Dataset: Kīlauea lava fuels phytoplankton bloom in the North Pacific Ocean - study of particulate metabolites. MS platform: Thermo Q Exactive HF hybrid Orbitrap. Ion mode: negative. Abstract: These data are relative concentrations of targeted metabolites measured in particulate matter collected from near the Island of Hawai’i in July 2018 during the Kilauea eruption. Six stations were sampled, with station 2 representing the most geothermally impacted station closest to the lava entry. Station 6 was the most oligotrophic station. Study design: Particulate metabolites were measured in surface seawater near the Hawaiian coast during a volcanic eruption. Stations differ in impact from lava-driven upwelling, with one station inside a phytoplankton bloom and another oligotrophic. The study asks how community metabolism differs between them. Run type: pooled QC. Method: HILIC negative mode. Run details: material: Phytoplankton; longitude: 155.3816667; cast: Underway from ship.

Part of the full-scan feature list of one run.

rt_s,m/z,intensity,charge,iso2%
132,129.0548,8.4e4,-,-
132,107.9331,6.0e4,-,-
133,149.0002,3.4e5,-,-
133,154.0866,2.2e5,-,-
133,138.0188,2.0e5,-,-
133,180.0331,1.5e5,-,-
133,60.9794,1.2e5,-,-
134,61.0027,1.7e5,-,-
134,338.9099,6.3e4,-,-
135,92.0206,3.0e5,-,-
135,171.0115,2.5e5,-,-
135,93.0002,2.1e5,-,-
135,300.1934,1.6e5,-,-
135,107.0492,1.3e5,-,-
135,330.2041,9.7e4,-,-
135,473.2836,8.5e4,-,-
135,127.0504,1.5e5,-,-
135,401.2410,1.5e5,-,-
135,157.0864,1.3e5,-,-
135,241.9965,1.2e5,-,-
135,199.1699,7.6e4,-,-
136,135.0442,3.2e5,-,-
136,131.0705,3.1e5,-,-
136,173.1178,1.9e5,-,-
136,357.2152,1.6e5,-,-
136,387.2258,1.1e5,-,-
136,238.1088,8.1e4,-,-
136,265.1489,7.9e4,-,-
136,201.0771,6.0e4,-,-
137,140.0709,6.7e4,-,-
138,162.8928,9.7e4,-,-
138,148.1124,5.6e4,-,-
139,240.8709,3.5e5,-,-
139,238.8700,2.8e5,-,-
139,234.8722,2.5e5,-,-
139,74.9926,2.0e5,-,-
139,236.8706,1.7e5,-,-
139,226.1084,1.2e5,-,-
139,60.9736,1.1e5,-,-
139,239.1133,6.8e4,-,-
140,242.8732,1.5e5,-,-
140,201.1242,9.1e4,-,-
140,156.0659,8.6e4,-,-
141,239.8714,1.6e5,-,-
141,125.8990,1.1e5,-,-
142,90.9702,3.2e5,-,-
142,237.8713,2.2e5,-,-
142,128.0344,8.0e4,-,-
142,112.9846,7.7e4,-,-
143,60.9567,2.0e5,-,-
143,209.0454,1.6e5,-,-
143,233.1547,9.4e4,-,-
143,107.9332,7.2e4,-,-
144,169.0081,1.8e5,-,-
144,117.0911,8.1e4,-,-
145,156.9428,7.8e4,-,-
146,164.0347,1.1e5,-,-
146,256.0862,1.0e5,-,-
146,86.0236,9.9e4,-,-
146,89.0233,9.0e4,-,-
146,174.9541,7.9e4,-,-
146,212.1330,6.8e4,-,-
146,212.0174,5.1e4,-,-
148,268.0716,8.9e4,-,-
148,101.0232,7.5e4,-,-
148,107.0352,1.8e5,-,-
148,235.9538,9.0e4,-,-
148,134.9596,7.1e4,-,-
149,102.0549,1.1e5,-,-
149,135.0290,9.6e4,-,-
150,98.0236,1.0e5,-,-
150,96.9837,6.6e4,-,-
151,258.0988,1.2e5,-,-
151,232.9248,7.8e4,-,-
151,311.1692,6.8e4,-,-
151,366.0359,5.4e4,-,-
152,85.9985,9.6e4,-,-
153,233.1545,7.4e4,-,-
154,240.0224,5.9e4,-,-
155,173.9569,1.1e5,-,-
155,338.9100,9.0e4,-,-
155,211.2818,5.4e4,-,-
156,83.0239,3.1e5,-,-
156,103.0389,2.7e5,-,-
156,61.0270,2.1e5,-,-
157,265.1485,9.2e4,-,-
158,82.9530,8.5e4,-,-
158,328.0170,6.3e4,-,-
159,60.9582,1.3e5,-,-
159,281.2488,9.2e4,-,-
161,61.1145,3.4e5,-,-
161,60.8697,3.2e5,-,-
161,346.8726,7.1e4,-,-
161,212.0175,5.9e4,-,-
162,192.9110,1.2e5,-,-
162,61.0095,1.2e5,-,-
162,86.0236,5.8e4,-,-
162,212.1310,5.4e4,-,-
163,357.0624,9.4e4,-,-
163,265.1577,9.0e4,-,-
163,239.8712,7.9e4,-,-
164,227.7823,1.3e5,-,-
165,154.9979,8.3e4,-,-
166,232.9248,8.0e4,-,-
167,107.0352,1.5e5,-,-
167,199.1699,9.9e4,-,-
168,184.0070,1.1e5,-,-
168,115.0391,8.1e4,-,-
169,60.9745,9.6e4,-,-
169,112.9982,7.7e4,-,-
169,156.9430,5.9e4,-,-
170,61.0169,3.5e5,-,-
170,101.0233,7.8e4,-,-
171,366.0356,9.1e4,-,-
171,196.9031,6.8e4,-,-
172,61.0269,1.9e5,-,-
172,143.9148,8.1e4,-,-
173,60.9671,2.9e5,-,-
175,193.0663,2.3e5,-,-
176,60.9567,2.2e5,-,-
176,562.8746,1.3e5,-,-
176,63.9996,8.7e4,-,-
176,346.8724,6.6e4,-,-
177,158.0076,1.8e5,-,-
177,84.0079,1.3e5,-,-
177,186.1132,7.9e4,-,-
177,184.0070,6.6e4,-,-
178,125.0347,1.9e5,-,-
178,426.8391,1.1e5,-,-
178,135.0290,9.0e4,-,-
179,60.9474,1.4e5,-,-
179,227.7769,1.4e5,-,-
179,125.8991,9.3e4,-,-
179,117.0184,5.9e4,-,-
180,214.0800,2.7e5,-,-
180,60.9571,1.8e5,-,-
180,83.0239,1.8e5,-,-
180,355.0989,7.9e4,-,-
180,176.8428,7.5e4,-,-
180,91.0290,6.3e4,-,-
181,107.0352,1.2e5,-,-
181,312.1711,1.1e5,-,-
182,143.9147,7.7e4,-,-
182,206.1629,7.6e4,-,-
183,60.9672,3.1e5,-,-
183,98.9547,9.6e4,-,-
184,311.1693,8.0e4,-,-
185,336.0799,1.1e5,-,-
185,129.0911,1.1e5,-,-
185,325.1848,9.4e4,-,-
186,61.0094,1.2e5,-,-
186,233.1546,1.2e5,-,-
187,227.7806,1.4e5,-,-
187,281.2490,1.0e5,-,-
187,98.0237,8.1e4,-,-
189,238.1087,1.1e5,-,-
189,212.8727,7.2e4,-,-
189,237.8715,6.4e4,-,-
190,61.0033,1.7e5,-,-
191,61.1146,3.3e5,-,-
191,106.0400,3.2e5,-,-
191,121.0285,2.3e5,-,-
191,140.0096,2.1e5,-,-
191,182.0124,1.5e5,-,-
191,473.2833,1.3e5,-,-
191,107.0352,9.8e4,-,-
191,60.9763,9.4e4,-,-
192,152.0346,1.1e5,-,-
192,265.1485,6.5e4,-,-
193,61.0266,1.9e5,-,-
193,87.0076,6.9e4,-,-
194,209.0453,1.1e5,-,-
195,281.2489,8.9e4,-,-
195,184.0070,6.3e4,-,-
197,60.9738,1.2e5,-,-
197,151.0392,4.7e4,-,-
198,134.8937,9.8e4,-,-
198,232.9246,7.3e4,-,-
198,268.0715,6.5e4,-,-
198,239.1130,5.2e4,-,-
199,61.1146,2.9e5,-,-
199,79.9562,9.9e4,-,-
199,338.9099,8.3e4,-,-
199,148.1124,6.1e4,-,-
200,366.0361,7.2e4,-,-
201,135.0291,7.2e4,-,-
201,176.8428,6.7e4,-,-
202,109.0397,1.6e5,-,-
204,60.8694,2.7e5,-,-
205,328.0167,7.2e4,-,-
205,239.8712,7.1e4,-,-
205,96.9838,5.4e4,-,-
205,146.9652,4.7e4,-,-
206,101.0234,6.2e4,-,-
208,355.0986,8.5e4,-,-
209,60.8695,3.4e5,-,-
209,61.1146,3.4e5,-,-
209,167.0570,3.2e5,-,-
209,87.0076,7.1e4,-,-
209,100.9846,5.1e4,-,-
